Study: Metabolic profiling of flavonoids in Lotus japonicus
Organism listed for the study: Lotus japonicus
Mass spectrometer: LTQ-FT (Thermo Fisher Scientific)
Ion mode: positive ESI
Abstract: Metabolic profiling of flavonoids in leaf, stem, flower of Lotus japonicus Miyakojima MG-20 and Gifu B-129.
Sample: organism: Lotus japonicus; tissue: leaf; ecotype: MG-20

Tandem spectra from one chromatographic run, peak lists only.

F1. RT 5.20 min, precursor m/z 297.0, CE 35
255.7 / 999
254.9 / 332
272.7 / 25
273.4 / 22
251.0 / 21

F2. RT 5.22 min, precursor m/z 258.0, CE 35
239.8 / 999
215.8 / 133
238.3 / 99
216.8 / 88
214.8 / 73
257.6 / 36
247.0 / 22
247.2 / 20
237.8 / 20

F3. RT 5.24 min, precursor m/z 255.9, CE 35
214.9 / 999
215.9 / 31
213.9 / 29
232.6 / 25

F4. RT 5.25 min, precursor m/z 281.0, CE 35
239.7 / 999
258.7 / 62
240.7 / 45
257.4 / 36
257.7 / 33
238.8 / 25

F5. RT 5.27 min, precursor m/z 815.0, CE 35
439.8 / 999
437.9 / 817
345.9 / 199
442.0 / 186
441.8 / 173
343.8 / 146
533.9 / 136
438.9 / 129
534.1 / 104
531.9 / 95
242.0 / 93
347.9 / 83
440.9 / 81
457.4 / 59
531.6 / 57
439.1 / 54
455.5 / 52
533.0 / 52
619.1 / 50
535.8 / 49
244.1 / 45
259.8 / 39
617.0 / 35
621.1 / 33
620.0 / 32
618.8 / 30
458.0 / 29
525.1 / 29

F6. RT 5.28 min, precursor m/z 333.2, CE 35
287.0 / 999
288.0 / 126
304.7 / 68
312.5 / 58
229.1 / 29

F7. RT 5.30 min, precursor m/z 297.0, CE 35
255.6 / 999
254.9 / 197
273.3 / 21
251.1 / 21

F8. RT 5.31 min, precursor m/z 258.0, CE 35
239.8 / 999
215.8 / 145
216.8 / 102
214.8 / 92
257.6 / 29
238.3 / 28
198.9 / 26

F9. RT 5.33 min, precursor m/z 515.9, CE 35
401.0 / 999
402.1 / 260
384.8 / 234
473.8 / 207
468.9 / 207
474.7 / 153
418.3 / 132
470.8 / 127
473.5 / 125
469.9 / 123
458.7 / 118
403.2 / 105
493.6 / 105
486.7 / 104
460.7 / 99
500.6 / 96
475.9 / 91
386.1 / 85
469.3 / 84
402.6 / 82
498.8 / 80
440.7 / 78
475.8 / 77
403.0 / 77
385.9 / 76
442.8 / 75
501.8 / 72
418.6 / 72

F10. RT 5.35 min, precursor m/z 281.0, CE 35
239.8 / 999
257.5 / 35
240.8 / 34

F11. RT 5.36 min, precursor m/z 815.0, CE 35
439.9 / 999
437.9 / 834
441.9 / 244
343.9 / 200
345.9 / 192
533.9 / 166
438.8 / 143
532.0 / 136
242.0 / 115
455.5 / 76
619.0 / 74
440.8 / 70
457.4 / 65
341.8 / 55
617.0 / 54
244.0 / 53
457.7 / 48
347.9 / 46
456.9 / 32
344.9 / 28
702.7 / 26
618.1 / 25
459.5 / 24
456.4 / 24
343.5 / 23
532.9 / 23
534.9 / 22
535.7 / 20

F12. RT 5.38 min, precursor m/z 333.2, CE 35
287.1 / 999
288.1 / 158
312.6 / 69
304.7 / 54
291.7 / 27
229.1 / 24
228.9 / 21
321.3 / 21
321.5 / 21

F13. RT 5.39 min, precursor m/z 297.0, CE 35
255.7 / 999
254.9 / 220
273.5 / 25
272.8 / 22
256.7 / 22
256.9 / 20

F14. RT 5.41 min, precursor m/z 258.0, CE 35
239.7 / 999
215.8 / 134
216.8 / 106
238.3 / 88
214.8 / 81
237.2 / 39
247.0 / 34
238.6 / 23
198.9 / 22

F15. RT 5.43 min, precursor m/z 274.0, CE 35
229.0 / 999
254.7 / 228
251.8 / 198
214.9 / 143
254.2 / 92
260.6 / 80
252.8 / 76
246.8 / 67
253.8 / 58
253.7 / 58
252.4 / 53
231.8 / 49
226.9 / 42
256.8 / 40
233.8 / 34
261.6 / 29
263.1 / 27
214.0 / 26
228.0 / 25
232.9 / 25
263.7 / 22
269.5 / 21
171.0 / 21

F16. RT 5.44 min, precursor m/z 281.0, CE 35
239.7 / 999
258.7 / 62
257.5 / 45
259.6 / 21

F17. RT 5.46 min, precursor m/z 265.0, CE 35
223.8 / 999
224.8 / 201
241.7 / 130
242.8 / 27

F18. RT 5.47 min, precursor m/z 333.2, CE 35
287.0 / 999
288.1 / 143
214.8 / 83
291.7 / 73
304.7 / 71
312.7 / 45
229.1 / 36
311.6 / 34

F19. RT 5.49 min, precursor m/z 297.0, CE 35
255.6 / 999
254.8 / 120
273.6 / 21

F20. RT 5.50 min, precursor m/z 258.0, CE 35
239.7 / 999
215.8 / 224
216.8 / 154
214.8 / 110
238.2 / 52
237.5 / 29
198.9 / 25
217.7 / 23
217.9 / 22

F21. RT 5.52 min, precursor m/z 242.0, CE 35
223.9 / 999
224.9 / 92
200.9 / 82
199.9 / 80
241.6 / 55

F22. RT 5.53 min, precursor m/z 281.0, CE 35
239.8 / 999
257.7 / 39
257.4 / 38
234.9 / 38
240.6 / 34
240.9 / 34
258.8 / 28
259.2 / 23

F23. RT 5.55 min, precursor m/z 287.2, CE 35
245.6 / 999
265.7 / 170
246.6 / 142
244.8 / 132
228.9 / 93
240.9 / 87
239.8 / 74
266.5 / 64
268.4 / 62
185.1 / 60
241.9 / 55
274.4 / 54
247.0 / 47
241.7 / 46
176.5 / 46
264.2 / 44
268.8 / 42
266.7 / 40
267.4 / 39
266.9 / 35
232.9 / 33
274.9 / 33
263.3 / 33
171.0 / 31
275.8 / 30
276.4 / 29
263.1 / 28
172.8 / 27

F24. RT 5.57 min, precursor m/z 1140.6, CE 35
1081.5 / 999
1082.5 / 723
1121.5 / 360
1083.6 / 350
1122.5 / 341
1123.6 / 137
1084.6 / 89
1010.5 / 58
1054.5 / 52
1124.6 / 44
1053.5 / 36
1011.4 / 35
1111.5 / 34
1112.6 / 22
1053.3 / 21
1056.2 / 21
1055.3 / 21

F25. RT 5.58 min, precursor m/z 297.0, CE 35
255.6 / 999
212.7 / 141
222.9 / 96
254.8 / 66
114.7 / 60
239.1 / 56
275.3 / 52
258.7 / 43
278.9 / 32
250.8 / 30
286.5 / 30
275.9 / 27
112.7 / 26
276.3 / 26
273.5 / 26
252.8 / 22
273.2 / 21
274.0 / 20

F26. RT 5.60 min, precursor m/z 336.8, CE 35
252.7 / 999
122.8 / 729
253.7 / 36
315.7 / 24
290.7 / 20

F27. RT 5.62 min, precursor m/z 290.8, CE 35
206.7 / 999
122.8 / 33
207.7 / 23

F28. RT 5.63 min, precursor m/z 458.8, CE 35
290.7 / 999
374.5 / 206
206.8 / 125
291.7 / 25

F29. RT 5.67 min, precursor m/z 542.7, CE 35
458.5 / 999
290.7 / 79
374.5 / 48
459.5 / 37

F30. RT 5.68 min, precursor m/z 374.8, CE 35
290.7 / 999
307.6 / 26
307.9 / 25
291.7 / 22

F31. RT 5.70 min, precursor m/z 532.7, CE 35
448.4 / 999
280.7 / 44
364.5 / 35
446.6 / 27
290.7 / 26

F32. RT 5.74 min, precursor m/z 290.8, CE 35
206.7 / 999
122.8 / 39
207.7 / 26

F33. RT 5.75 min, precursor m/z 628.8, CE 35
544.5 / 999
582.5 / 339
460.5 / 242
545.4 / 99
376.6 / 55
292.8 / 50
583.5 / 40
543.6 / 39
461.6 / 34
498.5 / 29
542.5 / 25

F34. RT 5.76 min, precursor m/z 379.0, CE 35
208.9 / 999
247.9 / 57
294.7 / 55
209.9 / 53
292.8 / 22
293.7 / 20

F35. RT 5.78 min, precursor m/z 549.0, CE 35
378.9 / 999
379.9 / 106
208.9 / 77

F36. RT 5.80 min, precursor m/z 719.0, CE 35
378.8 / 999
548.8 / 842
549.8 / 208
379.8 / 107
209.0 / 83
587.7 / 51
632.7 / 41
634.6 / 31
586.8 / 29
672.7 / 21

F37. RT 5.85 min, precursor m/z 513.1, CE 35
380.9 / 999
362.9 / 32
381.9 / 28
303.1 / 22
380.0 / 21

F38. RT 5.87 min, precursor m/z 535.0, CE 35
324.9 / 999
325.9 / 71
306.8 / 60
286.9 / 53
516.8 / 34
402.9 / 34
498.9 / 30
244.9 / 22

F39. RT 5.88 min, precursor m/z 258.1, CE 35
104.0 / 999
104.9 / 52
213.0 / 23

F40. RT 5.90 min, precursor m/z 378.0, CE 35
309.9 / 999
308.9 / 121
310.9 / 113
307.9 / 27

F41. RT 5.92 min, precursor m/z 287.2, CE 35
268.9 / 999
250.9 / 110
270.0 / 101
206.8 / 81
242.0 / 51
156.0 / 36
185.0 / 21
188.8 / 21

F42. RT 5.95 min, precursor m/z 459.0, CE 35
440.9 / 999
422.9 / 300
441.9 / 97
423.9 / 54
361.0 / 29
336.0 / 21

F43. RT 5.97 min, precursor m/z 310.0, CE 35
281.8 / 999
246.0 / 617
267.9 / 583
203.9 / 427
176.9 / 401
244.0 / 343
245.0 / 220
246.9 / 196
280.9 / 174
201.9 / 144
282.9 / 129
209.0 / 92
132.9 / 85
266.9 / 82
268.6 / 71
210.0 / 69
212.8 / 61
268.8 / 59
211.0 / 54
290.9 / 54
208.0 / 53
205.0 / 47
265.9 / 45
174.9 / 45
175.1 / 41
202.8 / 41
292.7 / 36
292.1 / 32

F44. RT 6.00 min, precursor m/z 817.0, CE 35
439.9 / 999
441.9 / 530
437.9 / 373
440.9 / 260
346.0 / 242
533.9 / 146
438.9 / 132
242.0 / 111
443.9 / 104
343.9 / 98
457.4 / 95
531.9 / 88
535.9 / 76
442.9 / 71
618.9 / 65
347.9 / 53
459.5 / 42
244.0 / 41
346.8 / 37
456.9 / 36
455.6 / 30
621.0 / 29
531.6 / 29
455.4 / 27
461.2 / 26
684.7 / 25
349.8 / 23
345.0 / 23

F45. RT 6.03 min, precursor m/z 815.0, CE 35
439.9 / 999
437.9 / 517
533.9 / 214
441.8 / 206
442.0 / 200
439.0 / 172
345.9 / 159
242.0 / 120
343.9 / 98
441.0 / 76
619.0 / 76
457.3 / 58
342.8 / 57
457.6 / 55
531.6 / 51
244.0 / 50
531.8 / 50
455.3 / 48
722.7 / 46
617.0 / 45
456.6 / 41
604.0 / 39
535.9 / 34
287.0 / 32
535.0 / 32
456.5 / 31
241.7 / 31
604.9 / 31

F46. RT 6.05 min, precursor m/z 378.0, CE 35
309.9 / 999
308.9 / 144
310.8 / 138
308.0 / 52
361.1 / 26

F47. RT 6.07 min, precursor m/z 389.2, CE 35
194.9 / 999
140.9 / 65
176.7 / 56
126.9 / 46
370.9 / 34
370.1 / 25
325.8 / 23
369.9 / 21
346.9 / 20

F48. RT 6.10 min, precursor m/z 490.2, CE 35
147.9 / 999
295.9 / 377
442.9 / 76
443.1 / 68
296.9 / 50
427.1 / 32
313.8 / 27
148.8 / 25
391.1 / 22
233.1 / 22
313.5 / 22
472.9 / 21
426.9 / 20

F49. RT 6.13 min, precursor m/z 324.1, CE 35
176.9 / 999
148.0 / 300
268.1 / 166
133.9 / 28
269.1 / 28
129.9 / 26

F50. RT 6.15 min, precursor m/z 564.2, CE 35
254.9 / 999
416.8 / 417
415.9 / 80
417.8 / 59
255.8 / 57
466.0 / 55
465.8 / 53
418.1 / 46
324.9 / 42
254.2 / 37
415.6 / 29
271.9 / 27
467.6 / 27
369.1 / 26
467.0 / 25
353.6 / 24
466.6 / 24
386.1 / 23
462.9 / 22
544.6 / 22
220.9 / 22
545.0 / 21
387.8 / 21
162.9 / 20

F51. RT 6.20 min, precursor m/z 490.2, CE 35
147.9 / 999
296.0 / 344
390.9 / 116
390.7 / 96
372.9 / 78
372.7 / 75
359.9 / 65
471.9 / 62
377.9 / 58
378.1 / 56
377.8 / 53
297.0 / 44
443.0 / 42
470.8 / 42
472.6 / 39
443.9 / 37
337.9 / 33
427.1 / 32
430.8 / 31
442.8 / 29
471.0 / 28
376.1 / 28
313.7 / 26
148.9 / 25
312.9 / 24
472.8 / 24
471.2 / 24
391.8 / 23
